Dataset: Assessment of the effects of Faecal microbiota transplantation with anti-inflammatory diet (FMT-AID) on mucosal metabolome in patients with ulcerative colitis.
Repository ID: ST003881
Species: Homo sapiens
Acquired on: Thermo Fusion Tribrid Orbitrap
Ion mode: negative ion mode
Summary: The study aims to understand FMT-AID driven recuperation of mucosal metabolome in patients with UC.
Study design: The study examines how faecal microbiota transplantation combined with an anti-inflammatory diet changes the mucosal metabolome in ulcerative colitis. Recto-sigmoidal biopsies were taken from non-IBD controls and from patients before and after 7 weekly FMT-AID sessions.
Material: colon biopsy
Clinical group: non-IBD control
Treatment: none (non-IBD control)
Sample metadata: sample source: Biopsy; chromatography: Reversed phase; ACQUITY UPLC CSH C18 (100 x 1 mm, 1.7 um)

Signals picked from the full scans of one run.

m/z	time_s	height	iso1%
210.951	75	1.7e4	-
277.887	75	1.6e4	-
241.058	75	1.6e4	-
159.860	75	1.6e4	-
151.047	75	1.5e4	-
171.896	75	1.2e4	-
241.758	75	1.2e4	-
359.880	75	1.1e4	-
140.012	75	1.1e4	-
178.994	75	1.1e4	-
225.829	75	9.7e3	-
198.808	77	9.3e4	14
223.918	77	6.3e4	-
245.810	77	6.0e4	-
201.038	77	5.0e4	-
208.954	77	4.7e4	-
217.883	77	4.6e4	-
275.890	77	4.4e4	-
138.933	77	4.1e4	-
157.863	77	3.5e4	-
197.803	77	2.6e4	-
251.863	77	2.4e4	-
211.894	77	2.2e4	-
195.816	77	2.1e4	-
197.839	77	1.9e4	-
249.866	77	1.8e4	-
195.842	77	1.5e4	-
199.799	77	1.0e4	-
156.925	79	1.0e5	-
89.026	79	9.9e4	-
89.034	79	7.5e4	-
148.980	79	4.7e4	-
260.925	79	2.1e4	-
212.887	79	2.0e4	-
225.915	79	1.7e4	-
122.894	79	1.4e4	-
256.997	79	1.4e4	-
214.884	79	1.2e4	-
366.058	79	1.2e4	-
325.045	81	1.2e5	11
